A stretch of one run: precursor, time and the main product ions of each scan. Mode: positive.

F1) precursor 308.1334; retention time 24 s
mz,intensity
69.0344,74
81.0335,115
83.0494,101
85.0284,130
98.9754,58
99.0443,155
103.0388,53
108.0440,43
109.0282,999
110.0323,56
111.0203,42
111.0442,176
122.0715,64
123.0441,37
127.0382,775
129.0538,173
136.0769,35
147.0651,65
163.0400,53
164.0822,43
172.0755,55
306.1332,113

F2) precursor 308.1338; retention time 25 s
mz,intensity
69.0334,86
81.0334,75
83.0494,115
85.0287,118
99.0440,82
103.0395,53
109.0281,999
110.0313,74
111.0445,159
122.0688,77
123.0441,41
127.0386,526
128.0399,44
129.0548,180
147.0643,59
151.0372,47
156.0326,43
163.0424,61
184.0483,41
190.0853,79
264.1230,39
306.1333,112

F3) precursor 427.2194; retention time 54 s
mz,intensity
136.0763,87
137.0694,102
153.1031,122
163.0853,117
190.0994,83
208.1083,197
220.1137,179
225.1091,63
246.1235,414
248.1021,150
264.1335,275
266.1139,416
267.1150,238
274.1083,93
292.1306,134
293.1320,63
310.1396,999
311.1412,123
335.1717,89
353.1807,74
355.0819,61
427.2185,270

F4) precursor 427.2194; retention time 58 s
mz,intensity
136.0760,89
137.0705,88
153.0957,87
163.0861,108
183.0994,88
208.1073,169
209.0787,176
218.1304,98
225.1049,85
238.1181,88
239.1252,90
246.1231,392
248.1013,245
264.1300,110
265.1060,226
266.1136,346
267.1190,423
282.1400,84
292.1294,168
310.1389,999
311.1407,202
427.2184,490

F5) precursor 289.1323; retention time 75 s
mz,intensity
97.0647,72
98.0978,120
100.9891,86
119.0857,82
123.0796,136
131.0730,72
144.1024,391
157.0186,74
175.1149,71
244.0960,999
245.1016,419
270.1176,144
272.1231,81
287.1067,71

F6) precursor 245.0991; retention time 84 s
mz,intensity
97.0213,65
118.0668,73
123.0789,145
129.0696,413
130.0645,124
139.0049,84
144.0837,103
146.0614,110
154.0653,55
155.0686,94
156.0803,999
157.0817,69
170.0586,140
174.0901,70
184.0734,56
188.0671,58

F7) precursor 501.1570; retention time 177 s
mz,intensity
140.0697,20
171.0294,19
206.0678,19
269.1360,21
301.0679,21
317.0788,33
327.1374,19
481.2474,19
486.1334,22
501.1574,999

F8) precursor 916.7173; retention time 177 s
mz,intensity
110.0593,135
128.0695,279
136.0779,200
158.0798,173
170.0821,220
207.1138,182
226.1068,999
227.1066,247
251.1005,489
270.0973,309
298.1265,190
316.1391,355
360.1283,252
374.1915,774
390.1859,379
400.1729,278
418.1805,964
419.1781,167
536.2452,229
580.2349,309
581.2428,145
916.7078,371

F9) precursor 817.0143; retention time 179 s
mz,intensity
221.0181,77
223.0143,28
238.9851,84
240.9820,53
419.0036,999
420.0078,144
421.0010,794
422.0043,125
422.9982,228
424.0000,24

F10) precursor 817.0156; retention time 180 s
mz,intensity
221.0200,98
223.0144,21
238.9843,130
240.9803,60
419.0035,999
420.0075,142
421.0010,833
422.0045,106
422.9991,225
424.0003,24

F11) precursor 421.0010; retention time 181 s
mz,intensity
95.0853,70
156.0793,96
161.0154,77
163.0155,109
169.0738,165
183.0026,81
183.0902,373
184.0972,105
200.0644,74
203.0084,88
205.0032,81
219.0168,92
221.0178,999
223.0180,207
223.0899,83
237.1093,144
238.9845,869
239.9859,75
240.9817,774
242.9767,139
419.0069,501
421.0005,945

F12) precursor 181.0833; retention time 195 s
mz,intensity
94.0423,55
120.0808,54
121.0983,152
123.0794,399
137.0160,518
139.0072,89
158.9671,75
165.0111,999
166.0140,120
168.9899,55

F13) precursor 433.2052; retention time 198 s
mz,intensity
86.0954,69
95.0475,45
123.0759,33
143.1166,37
157.0840,51
158.0264,82
173.1233,44
178.0716,37
183.0917,52
198.0989,31
201.1221,41
215.0611,44
229.1096,34
231.1000,31
233.0952,32
237.1266,32
241.1160,31
249.1066,62
272.0970,34
312.1081,41
431.2336,32
433.2052,999

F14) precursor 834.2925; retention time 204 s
mz,intensity
97.0288,61
108.0452,67
109.0279,153
126.0553,999
127.0591,94
157.0489,140
168.0661,193
170.0810,57
198.0760,63
199.0594,87
212.0913,93
217.0716,707
218.0758,95
235.0829,159
240.0878,322
258.0991,555
259.1031,128
276.1088,659
277.1151,92
438.1556,61
672.2380,66
834.2905,235

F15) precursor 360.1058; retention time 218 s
mz,intensity
122.0606,64
134.0486,135
135.0694,91
149.0716,999
150.0562,253
165.0123,63
168.0671,83
170.0610,832
171.0647,98
180.0116,65
180.0380,220
180.0687,99
181.0785,103
198.0234,120
201.1259,245
212.0390,753
213.0916,64
215.0859,58
326.1161,68
327.1250,274
328.1323,80
360.1050,328

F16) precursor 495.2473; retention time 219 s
mz,intensity
86.0979,23
120.0838,19
123.0430,17
136.0779,23
189.0901,16
217.0790,16
239.1260,17
246.1270,15
251.1349,25
253.1442,29
265.1086,27
265.1450,15
267.1189,32
267.1593,98
268.1653,14
276.0923,14
279.1249,17
305.1279,15
437.2424,213
438.2412,46
493.2699,17
495.2480,999

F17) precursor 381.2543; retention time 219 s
mz,intensity
86.0972,50
116.0705,38
123.0943,160
137.0703,49
151.0890,196
152.0811,87
165.1418,67
167.0191,38
181.0459,38
181.1315,62
194.1435,83
209.0818,93
209.1528,88
212.1113,38
223.0952,52
236.1784,245
237.1800,79
264.1728,999
265.1741,104
321.1352,39
379.2242,78
381.2514,94

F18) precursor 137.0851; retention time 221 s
mz,intensity
81.0688,47
92.0539,44
93.0588,88
94.0672,339
105.0477,45
107.0717,60
108.0820,999
109.0879,116
137.0828,73

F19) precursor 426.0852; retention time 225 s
mz,intensity
136.0769,45
148.0778,43
149.0731,179
150.0935,188
161.0733,309
165.0264,126
166.0873,126
170.0614,261
179.0293,601
180.0495,214
198.0610,282
265.1215,38
278.0200,41
280.1107,192
281.1158,45
294.1283,168
295.1355,318
296.1406,115
328.1154,999
329.1187,173
330.1130,72
346.1253,131

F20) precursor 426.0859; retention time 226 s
mz,intensity
136.0777,103
149.0736,222
150.0905,123
161.0728,249
162.0760,81
165.0310,91
170.0623,784
171.0629,75
179.0290,724
180.0492,253
198.0613,168
267.1243,76
280.1129,150
281.1172,155
294.1302,166
295.1354,342
296.1380,77
298.1113,84
311.1641,69
328.1162,999
329.1211,177
346.1281,73

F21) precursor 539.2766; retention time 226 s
mz,intensity
116.0695,33
123.0419,29
195.1010,34
213.1236,113
215.0914,29
253.1444,26
267.1292,45
267.1544,43
279.1200,27
281.1415,40
287.1324,24
291.1191,23
293.1371,26
295.1159,39
295.1597,29
297.1707,23
311.1530,25
358.1415,27
481.2708,160
482.2722,53
523.2746,23
539.2765,999

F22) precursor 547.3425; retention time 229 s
mz,intensity
87.0460,68
89.0611,935
133.0880,999
134.0891,44
136.0780,65
137.0666,31
177.1147,384
180.1031,29
188.0742,29
221.1408,39
259.1206,29
267.1254,35
267.1626,164
268.1695,31
275.1081,34
287.1367,43
295.1578,30
301.1370,32
303.1674,43
385.1760,30
492.1891,33
547.3398,36

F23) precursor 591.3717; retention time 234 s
mz,intensity
86.1001,45
87.0450,73
89.0619,733
90.0651,51
131.0724,31
133.0884,999
134.0908,69
156.0813,31
175.1002,61
177.1153,337
178.1185,48
180.1036,81
203.0924,36
221.1416,46
267.1632,86
271.1228,34
283.1195,33
301.1281,38
321.1343,31
329.1655,50
345.1626,36
429.1878,32

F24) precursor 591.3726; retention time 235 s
mz,intensity
89.0617,589
123.0432,98
129.1087,122
133.0896,999
134.0927,87
177.1162,186
180.1053,207
187.1124,85
197.0842,191
245.1013,109
263.1334,132
267.1220,104
267.1613,232
279.1227,91
291.1339,106
295.1161,93
311.1172,85
329.1678,137
345.1571,162
347.1682,171
378.1330,89
588.3420,136

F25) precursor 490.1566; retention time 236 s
mz,intensity
180.1058,78
195.0626,73
197.0775,131
213.0693,109
225.0709,98
251.0863,81
269.0974,141
279.0829,98
297.0954,304
298.0996,86
315.1051,724
316.1091,84
325.0901,757
326.0920,205
343.1001,999
344.1042,232
400.1195,89
426.1371,84
454.1310,70
472.1456,781
473.1483,247
490.1559,233

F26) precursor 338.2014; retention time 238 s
mz,intensity
89.0619,608
119.0881,283
123.0821,342
136.0791,443
139.0546,363
151.0095,299
161.0680,299
174.0808,330
181.1069,286
183.0670,389
189.0483,353
191.0740,304
193.0852,384
196.0913,549
205.0936,461
207.0612,636
209.0835,999
222.0949,304
233.0746,817
251.0880,288
277.1017,549
315.1638,843

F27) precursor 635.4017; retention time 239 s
mz,intensity
87.0471,74
89.0620,668
90.0645,34
123.0438,34
131.0755,59
133.0890,999
134.0919,60
136.0789,39
137.0615,31
159.1031,28
175.0997,99
177.1168,318
180.1056,71
182.0856,33
182.1199,29
196.1016,28
211.1124,29
221.1462,82
309.1329,28
329.1700,42
339.1476,29
341.1634,35

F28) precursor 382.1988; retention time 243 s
mz,intensity
72.0825,105
83.0863,143
89.0620,150
99.0473,94
109.1045,90
123.0436,91
123.0870,101
126.0936,98
145.1042,119
156.1405,550
177.1208,128
180.1062,270
183.1529,999
205.0908,122
223.0992,110
227.0647,123
238.1116,132
251.1438,101
253.1126,92
273.0694,94
283.1453,115
382.1965,574

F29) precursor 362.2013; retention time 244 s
mz,intensity
86.0996,110
123.0834,92
130.0689,128
142.0672,109
151.0393,45
159.0958,152
169.0799,68
170.0643,999
171.0697,53
180.1035,92
181.0835,64
185.0755,441
186.0788,104
215.0827,50
231.0788,54
243.0955,87
267.1064,49
287.1541,51
345.1557,82
346.1725,59
359.6995,70
362.2022,166

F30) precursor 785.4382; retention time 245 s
mz,intensity
180.1043,5
785.4379,999

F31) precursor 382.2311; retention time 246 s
mz,intensity
87.0460,260
89.0618,904
99.0455,404
111.0482,354
122.0687,244
123.0450,199
131.0721,162
133.0886,999
155.0740,237
174.0767,192
177.1237,209
180.1065,364
197.0852,244
205.1379,154
207.0589,163
209.0860,260
211.0997,209
218.1055,360
233.0752,390
277.1006,228
365.1599,203
380.2638,268

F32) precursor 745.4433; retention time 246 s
mz,intensity
742.4110,6
745.4431,999

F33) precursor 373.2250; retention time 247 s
mz,intensity
87.0470,125
89.0622,928
114.0953,110
123.0455,69
128.1109,113
130.0694,48
133.0902,700
144.0806,134
149.0643,50
170.0656,999
171.0690,94
177.1174,445
199.0990,94
215.0901,65
221.1442,94
227.1824,96
261.1377,78
287.1507,59
297.0835,92
305.1644,52
331.1811,62
357.1080,59

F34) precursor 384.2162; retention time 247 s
mz,intensity
89.0621,87
99.0467,21
111.0443,20
133.0884,67
161.0687,20
163.0335,23
177.1171,29
180.1059,21
205.1416,22
209.0851,21
233.0742,50
234.0786,21
251.0909,26
262.1343,20
277.1041,33
321.1284,25
359.6954,37
381.2083,29
381.7084,91
382.2096,40
382.7144,23
384.2153,999

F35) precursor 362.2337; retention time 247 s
mz,intensity
73.0314,271
87.0476,169
89.0629,999
90.0680,81
102.0717,140
110.0748,71
113.0647,59
123.0464,75
124.0851,51
128.1118,49
133.0895,475
134.0938,58
149.0997,46
162.0332,64
163.0400,76
177.1171,94
180.0441,116
181.0474,68
194.1364,46
198.1203,51
252.0708,60
288.1347,72

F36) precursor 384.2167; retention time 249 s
mz,intensity
89.0626,308
109.0668,98
111.0442,97
121.1068,102
130.0670,88
133.0880,192
145.0249,88
171.1006,86
175.0339,115
180.1081,162
181.0874,93
205.1365,122
233.0812,94
251.0841,88
260.1331,130
261.1357,100
266.1145,87
321.1330,93
381.7059,106
382.1693,137
382.2109,108
384.2169,999

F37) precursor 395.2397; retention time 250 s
mz,intensity
73.0309,65
87.0476,36
89.0630,999
102.0713,59
105.0364,56
131.0734,43
133.0898,905
144.0820,98
166.0939,65
177.1179,474
199.1029,34
217.1096,40
221.1478,109
237.1301,46
261.1401,46
287.1591,47
303.1506,57
305.1605,43
331.1833,34
375.2118,49
391.2085,62
393.2313,38

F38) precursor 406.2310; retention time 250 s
mz,intensity
89.0628,61
133.0906,44
144.0811,9
145.0210,14
174.0791,15
177.1180,30
179.0110,10
189.0505,22
196.0898,18
207.0619,11
233.0842,81
234.0866,21
240.1176,11
251.0875,27
277.1042,29
321.1327,11
365.1624,11
381.7137,9
403.2242,44
403.7231,95
404.2217,25
406.2303,999

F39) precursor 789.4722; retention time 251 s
mz,intensity
133.0908,6
789.4728,999

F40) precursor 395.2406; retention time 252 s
mz,intensity
89.0635,999
105.0384,68
107.0515,72
108.0854,93
122.0987,72
133.0909,995
134.0941,75
144.0794,93
149.0670,97
177.1183,650
180.1086,124
199.1554,93
209.0860,115
223.1029,68
233.0878,123
243.0659,100
254.1417,83
261.1384,92
267.0604,77
272.1444,111
305.1390,100
393.2233,138

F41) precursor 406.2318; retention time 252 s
mz,intensity
89.0632,50
105.0375,21
120.0853,20
126.0977,22
133.0886,52
174.0790,20
177.1164,60
179.0080,24
180.1078,47
197.0156,29
207.0597,24
223.1027,22
233.0847,208
234.0910,29
251.0918,36
277.1035,21
317.1222,21
349.1657,20
403.2787,20
403.7226,96
404.2201,52
406.2312,999

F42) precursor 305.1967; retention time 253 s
mz,intensity
95.0885,104
108.0849,129
120.0848,106
121.0919,87
122.1002,24
124.0798,199
138.0959,209
162.0966,103
166.0922,164
167.0984,47
168.1061,31
180.1078,999
181.1119,90
217.1773,21
245.1723,179
246.1778,23

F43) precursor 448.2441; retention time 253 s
mz,intensity
89.0635,58
123.0842,34
133.0903,57
144.0840,49
177.1169,26
180.1095,84
207.0646,28
233.0851,140
234.0917,62
235.0962,33
237.1164,70
277.1063,33
303.1530,29
361.1591,38
375.2159,33
391.2089,32
423.2256,43
435.2347,32
437.2560,46
445.2356,89
445.7308,62
448.2445,999

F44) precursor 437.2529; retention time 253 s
mz,intensity
83.0523,188
89.0631,701
111.0473,331
120.0848,220
129.0571,270
155.0754,319
167.0746,348
173.0798,183
177.1174,215
180.1078,439
181.0564,999
193.0699,318
195.0686,185
232.1033,185
233.0862,532
349.1964,274
378.1093,250
391.2113,286
393.2259,271
419.2443,257
435.2350,535
437.2529,504

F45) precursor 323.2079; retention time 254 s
mz,intensity
95.0886,89
108.0848,743
109.0872,64
120.0587,51
120.0853,65
121.0939,46
122.1014,33
124.0794,113
138.0949,195
150.0968,48
156.1080,99
162.0979,55
166.0919,207
167.1006,76
168.1072,468
169.1119,30
180.1080,999
181.1125,76
198.1176,33
218.1247,54
245.1739,215
305.1964,52

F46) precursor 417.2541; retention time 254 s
mz,intensity
87.0469,102
89.0628,999
102.0721,46
124.0851,35
131.0741,63
133.0903,949
134.0934,90
144.0819,119
166.0936,46
167.0756,87
177.1185,484
178.1217,38
199.1004,44
221.1451,108
233.0892,80
255.1257,40
261.1381,38
287.1557,55
331.1858,64
347.1799,37
375.2150,40
391.2086,70

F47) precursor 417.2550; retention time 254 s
mz,intensity
73.0323,68
87.0476,68
89.0628,999
90.0653,53
102.0714,70
124.0841,38
131.0751,43
133.0907,931
134.0951,41
144.0816,166
166.0942,52
167.0756,113
177.1181,426
199.1023,47
221.1437,124
233.0848,77
243.1286,39
255.1322,40
261.1422,46
331.1833,45
375.2138,69
391.2099,58

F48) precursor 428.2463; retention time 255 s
mz,intensity
89.0633,68
133.0905,51
144.0822,17
163.0343,11
177.1188,34
180.1084,12
183.0914,9
189.0511,10
196.0901,9
207.0611,9
209.0847,10
218.1072,11
233.0788,30
240.1194,9
251.0897,18
277.1044,16
403.2216,19
403.7245,9
425.2368,85
425.7403,68
426.2369,37
428.2459,999

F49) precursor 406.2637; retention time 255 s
mz,intensity
73.0315,143
80.0574,76
87.0464,34
89.0631,398
102.0708,58
124.0846,38
130.0696,284
131.0741,38
133.0899,250
146.0656,76
156.0868,135
177.1185,38
183.0980,261
184.0812,999
185.0858,151
185.1160,39
188.0786,42
211.0933,48
229.1053,663
230.1091,98
233.0863,48
240.0752,37

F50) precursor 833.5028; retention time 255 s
mz,intensity
89.0636,6
133.0932,6
180.1080,8
833.5031,999

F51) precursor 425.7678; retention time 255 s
mz,intensity
89.0633,673
103.0410,246
123.0834,219
124.0839,202
133.0894,999
144.0826,358
161.0723,170
174.0778,172
177.1191,594
180.1073,471
196.0944,233
207.0598,280
209.0841,175
223.0987,173
233.0772,405
235.0991,196
251.0890,395
265.1110,250
267.1289,290
277.1033,488
281.1434,183
301.1300,172

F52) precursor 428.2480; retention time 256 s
mz,intensity
73.0312,61
80.0591,29
87.0469,48
89.0632,321
102.0713,67
123.0456,39
124.0848,26
133.0903,406
155.1062,40
177.1175,149
180.1100,57
209.0847,47
223.1006,28
233.0804,57
251.0893,40
262.1351,36
277.1050,28
283.1201,27
425.2377,107
425.7407,120
426.2306,47
428.2459,999

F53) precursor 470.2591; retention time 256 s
mz,intensity
89.0642,43
102.0941,36
133.0910,36
156.0851,34
177.1176,38
209.0844,54
237.0775,27
251.0916,40
255.0841,33
267.1303,35
281.1015,59
291.0856,31
309.0977,283
309.1928,37
310.1023,27
327.1107,67
337.1881,39
375.2145,32
456.1596,43
467.2508,48
467.7508,49
470.2572,999

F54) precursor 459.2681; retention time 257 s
mz,intensity
89.0629,243
99.0476,109
120.0514,101
133.0899,160
155.0737,101
157.0674,128
168.1105,113
177.1197,109
180.1084,999
181.1111,133
193.0777,106
195.0676,181
233.0875,260
251.1341,155
255.1269,127
305.1685,122
331.1790,198
347.1813,110
393.2250,191
419.2421,117
435.2361,158
437.2612,117

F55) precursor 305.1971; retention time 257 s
mz,intensity
95.0884,59
108.0471,55
108.0854,140
120.0831,104
121.0921,73
122.0641,75
124.0807,117
138.0955,224
145.0219,90
162.0966,52
163.0323,80
166.0916,133
167.0977,61
180.1082,999
181.1134,80
189.0508,128
207.0608,109
233.0786,142
240.1215,53
245.1744,170
251.0909,113
277.1084,97

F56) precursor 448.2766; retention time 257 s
mz,intensity
89.0628,816
131.0760,115
133.0908,999
144.0823,341
166.0960,112
174.0799,125
177.1183,673
189.0497,233
196.0922,266
207.0618,243
218.1077,202
221.1465,155
233.0799,421
240.1207,247
251.0889,244
262.1347,190
277.1067,380
303.1250,111
321.1342,169
365.1625,107
425.2392,287
425.7426,166

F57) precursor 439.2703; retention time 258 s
mz,intensity
73.0324,54
80.0588,47
87.0481,71
89.0633,994
102.0714,72
124.0856,53
131.0745,72
133.0910,999
134.0947,85
144.0818,152
166.0952,57
177.1185,491
178.1235,38
221.1470,88
261.1377,45
287.1582,43
331.1868,65
375.2152,57
391.2102,57
419.2391,41
435.2406,57
437.2579,40

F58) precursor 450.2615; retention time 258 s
mz,intensity
89.0636,38
133.0909,40
144.0833,13
174.0777,5
177.1180,31
180.1071,7
196.0930,6
207.0610,10
218.1081,7
221.1457,9
233.0787,17
240.1217,9
251.0906,13
277.1075,13
321.1363,8
365.1656,6
425.2391,9
425.7398,9
447.2521,88
447.7542,72
448.2529,19
450.2615,999

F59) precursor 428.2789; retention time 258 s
mz,intensity
73.0313,195
80.0579,176
87.0477,223
89.0634,999
90.0655,52
102.0714,359
111.0776,59
113.0626,52
124.0855,216
131.0753,33
133.0910,783
134.0940,47
146.0995,45
155.1047,45
175.1017,29
177.1191,123
178.1212,34
180.1115,32
181.1121,30
209.0876,93
223.1024,33
233.0806,30

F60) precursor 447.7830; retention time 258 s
mz,intensity
87.0481,171
89.0638,839
133.0910,999
144.0812,257
166.0947,139
174.0770,143
177.1187,626
180.1087,167
189.0495,160
196.0934,212
207.0623,226
218.1038,179
221.1443,180
233.0807,414
240.1216,193
251.0887,167
262.1332,171
277.1085,500
321.1334,147
391.2061,125
425.2399,451
425.7441,133

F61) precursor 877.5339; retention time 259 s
mz,intensity
89.0620,6
134.0938,6
180.1096,13
347.1757,10
877.5344,999

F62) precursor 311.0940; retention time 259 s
mz,intensity
92.0534,152
108.0488,351
109.0520,21
127.0555,28
141.0592,46
154.0672,99
155.0749,69
156.0174,379
156.0830,999
157.0212,23
157.0858,66
173.0654,84
218.0318,103
230.0887,53
245.1134,119
311.0938,183

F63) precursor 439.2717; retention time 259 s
mz,intensity
87.0493,120
89.0633,732
123.0462,90
124.0843,111
126.0963,73
131.0759,77
133.0690,72
133.0914,999
137.0667,95
144.0832,190
166.0925,73
177.1192,393
180.1091,231
199.0983,66
209.0860,103
260.1375,86
267.1328,116
331.1879,91
375.2143,70
419.2346,90
437.2296,108
437.2674,237

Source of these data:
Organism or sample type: Homo sapiens
Acquired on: maXis
Preparation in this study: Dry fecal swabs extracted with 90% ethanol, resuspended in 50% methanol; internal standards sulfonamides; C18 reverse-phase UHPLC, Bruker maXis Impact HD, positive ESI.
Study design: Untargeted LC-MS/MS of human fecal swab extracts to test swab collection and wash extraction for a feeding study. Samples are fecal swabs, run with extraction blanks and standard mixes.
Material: feces (swab extract)
Extract: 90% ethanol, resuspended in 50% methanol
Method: C18 RP-UHPLC, positive ESI, Bruker maXis Impact HD
Data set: feeding study
Repository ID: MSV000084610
